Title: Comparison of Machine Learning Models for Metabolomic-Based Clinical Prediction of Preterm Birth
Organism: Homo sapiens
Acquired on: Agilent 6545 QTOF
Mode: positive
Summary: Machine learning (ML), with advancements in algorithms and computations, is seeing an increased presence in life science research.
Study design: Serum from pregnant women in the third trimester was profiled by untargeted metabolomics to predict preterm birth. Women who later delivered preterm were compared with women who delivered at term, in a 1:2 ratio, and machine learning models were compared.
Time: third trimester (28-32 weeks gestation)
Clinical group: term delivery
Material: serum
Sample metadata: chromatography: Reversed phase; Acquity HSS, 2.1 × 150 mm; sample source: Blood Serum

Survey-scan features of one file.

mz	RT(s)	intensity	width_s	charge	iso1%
145.017	327	7.6e2	3	-	-
247.085	328	1.5e3	3	-	-
221.077	328	8.6e2	4	-	-
359.202	328	6.2e2	9	-	-
354.192	328	1.0e3	5	-	-
279.119	329	1.8e3	9	1	18
241.203	329	2.6e3	4	2	31
313.124	329	6.8e2	4	-	-
359.007	329	1.1e3	3	-	-
191.067	330	3.0e3	4	1	11
123.080	330	1.2e3	5	-	-
391.033	330	6.9e2	3	-	-
183.062	330	6.5e2	4	-	-
165.067	330	1.2e3	3	-	-
273.169	330	4.3e3	3	1	13
225.109	330	2.6e3	4	-	-
125.541	331	1.3e3	4	-	-
255.158	331	1.1e3	2	-	-
139.006	331	1.1e3	3	-	-
171.101	331	9.8e2	4	-	-
335.143	331	6.8e2	4	-	-
291.179	331	6.6e2	3	-	-
125.096	331	6.5e2	9	-	-
134.546	331	2.4e3	4	-	-
227.125	331	2.3e3	5	-	-
227.058	331	2.1e3	3	1	14
180.033	331	9.0e2	3	-	-
491.244	331	8.6e2	4	-	-
268.085	331	7.3e2	3	-	-
211.094	331	2.8e3	4	-	-
233.075	331	2.1e3	3	-	-
309.130	332	1.3e3	7	-	-
567.333	332	3.8e3	6	1	26
277.102	333	1.0e3	5	-	-
156.560	333	9.6e2	4	-	-
537.286	333	9.3e2	7	-	-
233.137	333	8.6e2	3	-	-
321.130	333	1.8e3	11	1	18
215.127	333	1.7e3	4	-	-
154.122	333	1.7e3	3	-	-
375.197	333	1.4e3	9	-	-
376.204	333	8.7e2	5	-	-
208.034	335	2.1e3	4	-	-
202.017	335	3.8e3	3	1	10
197.115	335	2.1e3	4	-	-
241.104	335	1.6e3	4	-	-
223.130	335	1.5e3	10	1	17
217.989	335	1.3e3	3	-	-
262.986	335	7.6e2	4	-	-
339.017	335	7.3e2	3	-	-
253.038	335	7.3e2	4	-	-
206.115	335	6.7e2	3	-	-
283.026	335	6.6e2	3	-	-
231.170	335	1.1e3	4	-	-
234.993	335	9.6e2	4	-	-
444.315	335	6.9e2	9	-	-
324.053	335	6.5e2	2	-	-
249.109	336	3.2e3	5	1	12
281.098	336	1.6e3	4	-	-
237.109	337	1.6e3	5	-	-
331.150	337	1.4e3	4	-	-
208.130	337	1.0e3	8	-	-
285.166	337	3.0e3	3	1	13
611.359	337	2.4e3	7	1	30
205.083	337	1.3e3	9	-	-
319.150	337	8.7e2	4	-	-
299.145	337	6.6e2	12	-	-
535.270	337	6.5e2	3	-	-
450.274	337	2.1e3	8	1	17
237.145	337	1.9e3	4	-	-
351.110	337	7.4e2	3	-	-
271.114	337	6.6e2	12	-	-
221.078	338	3.0e3	3	1	11
223.094	338	1.8e3	6	-	-
99.080	338	1.4e3	3	-	-
238.142	338	1.2e3	3	-	-
345.187	338	1.2e3	5	-	-
235.093	338	8.6e2	8	-	-
131.001	338	3.1e3	4	-	-
275.079	338	2.5e3	3	-	-
213.110	338	2.3e3	5	-	-
210.101	338	2.3e3	3	2	21
135.554	338	2.3e3	4	-	-
292.069	338	1.2e3	3	-	-
172.028	338	1.2e3	3	-	-
188.000	338	9.3e2	4	-	-
217.080	338	1.4e3	6	-	-
191.128	338	8.7e2	4	-	-
398.219	338	7.1e2	5	-	-
337.124	339	7.8e2	5	-	-
109.101	339	7.7e2	5	-	-
71.086	339	6.6e2	4	-	-
167.118	339	3.7e3	4	1	9
186.222	340	1.2e3	4	-	-
291.119	340	2.1e3	4	1	19
303.119	340	1.3e3	3	-	-
253.104	340	2.8e3	4	-	-
419.223	340	1.9e3	8	1	42
177.088	340	1.4e3	6	-	-
191.031	340	8.6e2	4	-	-
235.130	340	7.0e2	4	-	-
234.111	341	9.0e2	4	-	-
128.107	341	1.6e3	3	-	-
150.091	341	9.0e2	3	-	-
267.119	342	1.8e3	13	-	-
220.130	342	1.7e3	3	-	-
655.385	342	1.4e3	6	1	31
339.187	342	1.3e3	6	2	32
207.159	343	7.4e2	3	-	-
488.340	343	7.1e2	8	-	-
239.125	343	1.6e3	5	-	-
335.181	344	6.1e2	4	-	-
307.114	344	6.1e2	4	-	-
287.145	344	1.7e3	4	-	-
228.195	344	8.1e2	4	-	-
267.155	344	7.5e2	6	-	-
192.066	345	1.4e3	4	-	-
176.071	345	1.3e3	3	-	-
130.064	345	6.8e2	4	-	-
699.411	345	6.4e2	7	-	-
365.119	345	6.3e2	6	-	-
361.201	346	1.8e3	6	-	-
245.174	346	1.2e3	3	-	-
255.120	346	3.7e3	5	1	12
397.145	346	2.7e3	5	-	-
463.250	346	1.7e3	8	-	-
301.118	346	1.2e3	3	-	-
253.140	346	1.6e3	4	-	-
310.200	346	1.2e3	4	1	26
224.126	346	8.1e2	4	-	-
355.125	347	3.1e3	3	1	14
98.984	347	2.9e3	3	-	-
155.046	347	7.6e2	3	-	-
210.112	348	1.8e3	3	-	-
343.135	348	1.0e3	3	-	-
309.130	349	1.8e3	4	-	-
300.215	349	1.3e3	4	-	-
238.141	349	9.8e2	4	-	-
444.309	349	8.9e2	3	-	-
207.098	349	3.4e3	7	1	15
200.127	349	2.0e3	3	-	-
274.140	349	9.1e2	5	-	-
359.008	350	1.2e3	4	-	-
383.213	350	1.1e3	7	2	47
327.176	350	7.0e2	5	-	-
290.044	350	1.1e3	5	-	-
311.145	351	3.3e3	3	1	15
188.000	351	2.7e3	4	-	-
191.128	351	2.4e3	3	-	-
161.064	351	1.7e3	6	-	-
297.170	351	1.0e3	3	2	36
225.109	351	9.9e2	4	-	-
112.990	351	9.4e2	5	-	-
86.517	351	8.9e2	5	-	-
425.211	351	7.0e2	3	-	-
172.028	351	4.4e3	5	1	8
482.189	351	3.5e3	3	1	19
71.085	351	2.6e3	5	-	-
247.085	351	2.1e3	3	-	-
434.158	351	2.0e3	3	1	31
281.097	351	1.5e3	4	-	-
155.038	351	1.5e3	4	-	-
212.097	351	1.4e3	3	2	17
202.112	351	1.4e3	3	2	28
405.205	351	1.4e3	3	1	24
237.109	351	1.4e3	6	-	-
219.098	351	1.2e3	5	-	-
218.087	351	1.1e3	3	-	-
321.122	351	1.0e3	3	-	-
291.051	351	7.8e2	4	-	-
223.048	351	7.6e2	4	-	-
377.046	351	6.7e2	5	-	-
419.193	351	6.2e2	3	-	-
360.056	351	6.1e2	6	-	-
291.119	351	2.9e3	3	1	17
235.092	351	2.6e3	5	1	12
507.275	351	1.4e3	8	-	-
229.075	351	1.1e3	2	-	-
343.066	351	1.0e3	4	-	-
251.088	351	9.5e2	9	-	-
337.093	351	8.0e2	3	-	-
297.061	351	6.7e2	4	-	-
136.056	352	1.4e3	5	-	-
156.067	352	9.1e2	4	-	-
156.050	352	6.9e2	6	-	-
203.066	352	6.8e2	3	-	-
295.114	352	1.3e3	4	-	-
351.134	352	2.1e3	4	1	19
239.088	352	1.0e3	7	-	-
376.237	353	7.5e2	9	-	-
367.134	353	1.2e3	3	-	-
239.124	353	4.2e3	6	1	13
241.104	353	1.0e3	6	-	-
283.151	354	1.9e3	4	1	18
211.095	354	1.1e3	7	-	-
265.103	354	7.8e2	5	-	-
221.114	354	3.5e3	4	1	12
405.227	354	1.1e3	6	2	40
305.134	355	8.9e2	5	-	-
156.138	355	1.6e3	3	-	-
625.375	356	3.3e3	8	-	-
355.125	356	3.3e3	3	1	16
301.117	356	1.2e3	3	-	-
285.166	357	3.0e3	4	1	14
273.166	357	2.0e3	3	-	-
427.239	357	7.2e2	7	-	-
464.190	357	1.1e3	3	-	-
551.302	357	1.0e3	9	1	40
343.172	357	8.4e2	6	-	-
626.378	357	8.2e2	7	-	-
179.104	357	4.2e3	3	1	12
149.060	358	1.4e3	3	-	-
279.156	358	9.7e2	12	-	-
191.070	358	6.4e2	4	-	-
152.016	358	2.2e3	4	1	18
139.111	358	1.2e3	4	-	-
327.177	359	1.3e3	4	-	-
157.122	359	6.9e2	4	-	-
195.098	359	1.3e3	5	-	-
243.156	359	1.1e3	5	-	-
242.115	359	8.1e2	3	-	-
144.138	360	1.2e3	4	-	-
209.078	360	8.7e2	5	-	-
346.195	360	1.7e3	7	2	33
262.140	360	8.8e2	4	-	-
449.253	360	7.6e2	7	2	35
249.109	361	1.6e3	4	-	-
125.541	361	6.4e2	3	-	-
669.401	361	1.9e3	7	1	28
295.150	361	1.4e3	9	-	-
595.327	361	9.1e2	8	-	-
283.114	361	7.6e2	5	-	-
149.023	363	1.1e3	4	-	-
181.122	363	1.2e3	3	-	-
639.354	364	6.6e2	8	-	-
352.171	364	1.1e3	3	-	-
261.107	365	1.4e3	5	-	-
177.148	365	9.1e2	3	-	-
713.427	365	8.7e2	7	1	42
207.099	365	3.1e3	4	1	13
368.208	365	2.1e3	9	2	37
163.567	365	1.9e3	5	-	-
108.051	365	6.7e2	3	-	-
223.093	365	9.0e2	6	-	-
387.198	365	6.5e2	6	-	-
247.153	366	1.7e3	4	-	-
143.054	366	1.4e3	4	-	-
317.192	366	1.4e3	3	-	-
313.161	366	9.6e2	8	-	-
285.101	366	7.9e2	4	-	-
291.117	366	2.2e3	5	-	-
245.186	366	6.5e2	3	-	-
172.133	367	1.8e3	4	-	-
369.150	367	1.6e3	6	1	22
257.118	367	8.2e2	3	-	-
315.155	367	6.6e2	4	-	-
239.088	367	4.6e3	3	1	12
390.221	367	1.9e3	7	-	-
271.150	368	2.6e3	4	1	14
192.100	368	7.6e2	3	-	-
231.060	368	6.9e2	3	-	-
255.120	369	1.9e3	4	-	-
253.140	369	1.3e3	8	-	-
433.239	369	8.6e2	10	-	-
141.554	369	8.4e2	4	-	-
390.723	369	7.5e2	7	-	-
225.109	370	4.3e3	3	1	10
185.116	370	8.4e2	4	-	-
412.736	370	6.6e2	7	-	-
339.176	370	1.2e3	6	-	-
315.177	370	1.0e3	4	-	-
477.265	371	9.5e2	11	1	32
412.234	371	1.7e3	7	-	-
208.094	371	6.5e2	4	-	-
251.161	371	6.2e2	7	-	-
347.159	372	1.8e3	3	-	-
233.076	372	1.3e3	4	-	-
125.096	372	8.5e2	3	-	-
552.342	372	1.7e3	9	-	-
171.102	372	6.5e2	5	-	-
211.094	373	2.7e3	3	-	-
265.140	373	1.9e3	8	-	-
147.080	373	8.8e2	5	-	-
134.546	373	8.7e2	4	-	-
227.059	373	7.0e2	4	-	-
247.000	373	7.8e2	9	-	-
318.130	373	6.1e2	4	-	-
434.247	374	1.4e3	8	2	40
361.218	374	1.1e3	3	-	-
302.231	375	1.6e3	3	1	16
305.135	376	1.5e3	4	1	21
221.114	376	2.7e3	10	-	-
596.367	376	1.3e3	9	1	24
521.291	376	1.2e3	9	-	-
237.109	376	2.2e3	4	-	-
341.192	376	6.6e2	3	-	-
180.048	377	1.1e3	3	-	-
456.260	377	9.0e2	8	2	65
260.125	377	6.4e2	4	-	-
639.391	377	4.2e3	8	-	-
144.138	377	3.6e3	4	1	12
331.189	377	6.3e2	6	-	-
355.171	378	1.3e3	4	-	-
205.083	378	1.3e3	4	-	-
311.182	378	7.5e2	8	-	-
267.119	379	4.3e3	4	1	13
303.119	379	4.2e3	4	1	16
640.393	379	1.1e3	8	-	-
227.126	379	6.3e2	7	-	-
478.273	379	7.9e2	7	-	-
179.104	379	7.5e2	6	-	-
264.156	379	6.4e2	5	-	-
291.119	380	1.9e3	4	1	19
233.114	380	1.3e3	16	-	-
285.166	380	8.5e2	4	-	-
353.704	380	8.2e2	8	-	-
281.135	380	1.1e3	12	-	-
341.156	380	9.1e2	5	-	-
149.060	380	2.2e3	4	-	-
133.065	380	9.8e2	4	-	-
261.109	381	3.6e3	4	1	14
499.249	381	1.9e3	4	1	25
247.094	381	1.8e3	4	-	-
114.520	381	1.1e3	7	-	-
223.093	381	1.0e3	4	-	-
247.129	381	7.9e2	6	-	-
339.176	381	2.5e3	4	1	17
565.317	381	1.1e3	9	-	-
326.981	381	8.5e2	4	-	-
353.203	381	2.2e3	8	-	-
323.145	381	9.3e2	13	-	-
363.215	382	2.2e3	3	1	32
500.286	382	6.8e2	7	2	49
683.417	382	2.3e3	8	1	33
222.146	383	2.4e3	8	-	-
256.130	383	8.0e2	3	-	-
252.156	383	1.6e3	4	-	-
235.093	384	2.1e3	4	-	-
209.114	384	1.8e3	5	-	-
299.145	384	1.1e3	4	-	-
279.156	384	9.5e2	22	-	-
197.115	384	8.0e2	4	-	-
190.086	384	3.7e3	3	-	-
609.343	384	9.8e2	9	1	33
135.033	384	7.0e2	8	-	-
375.216	384	2.8e3	9	2	35
130.065	384	2.5e3	4	-	-
727.443	384	1.1e3	8	1	33
239.124	386	8.6e2	4	-	-
285.129	386	8.0e2	4	-	-
202.082	386	6.3e2	4	-	-
397.229	386	2.7e3	8	-	-
252.123	386	9.6e2	4	-	-
389.249	387	2.2e3	6	-	-
315.177	387	3.0e3	6	1	14
293.135	387	2.2e3	4	1	18
134.096	387	1.7e3	4	-	-
277.140	387	1.0e3	35	-	-
653.369	387	6.6e2	10	-	-
369.150	387	1.6e3	5	-	-
251.124	387	1.0e3	13	-	-
243.156	388	1.2e3	6	-	-
397.730	388	9.9e2	8	-	-
341.191	388	1.7e3	3	1	22
419.242	389	2.5e3	8	2	44
309.130	389	1.6e3	4	1	16
195.098	389	1.2e3	4	-	-
433.275	389	2.5e3	8	1	21
246.242	389	2.3e3	3	1	17
771.468	389	6.1e2	8	-	-
250.141	390	6.6e2	6	-	-
192.107	390	7.3e2	14	-	-
314.231	391	7.3e2	7	-	-
238.177	391	3.4e3	4	1	12
477.302	392	3.7e3	8	-	-
441.757	392	9.3e2	8	-	-
214.143	392	9.1e2	4	-	-
219.174	392	1.4e3	3	-	-
287.182	393	1.3e3	8	-	-
382.205	393	7.1e2	9	-	-
441.255	393	1.8e3	8	-	-
478.305	393	8.1e2	8	-	-
463.769	393	7.0e2	9	2	39
291.119	394	2.2e3	3	1	16
463.268	394	1.8e3	8	1	15
485.783	394	6.2e2	7	-	-
121.089	395	2.6e3	4	-	-
237.145	395	2.3e3	10	-	-
253.141	395	1.2e3	6	-	-
404.219	395	7.3e2	9	-	-
235.093	395	6.3e2	6	-	-
205.122	395	1.4e3	3	-	-
122.096	395	1.4e3	7	-	-
426.231	396	6.2e2	9	-	-
263.124	396	1.5e3	6	-	-
566.357	396	1.4e3	8	-	-
485.281	396	1.3e3	8	-	-
267.119	396	1.3e3	6	-	-
256.159	396	8.3e2	5	-	-
295.151	397	2.8e3	4	1	17
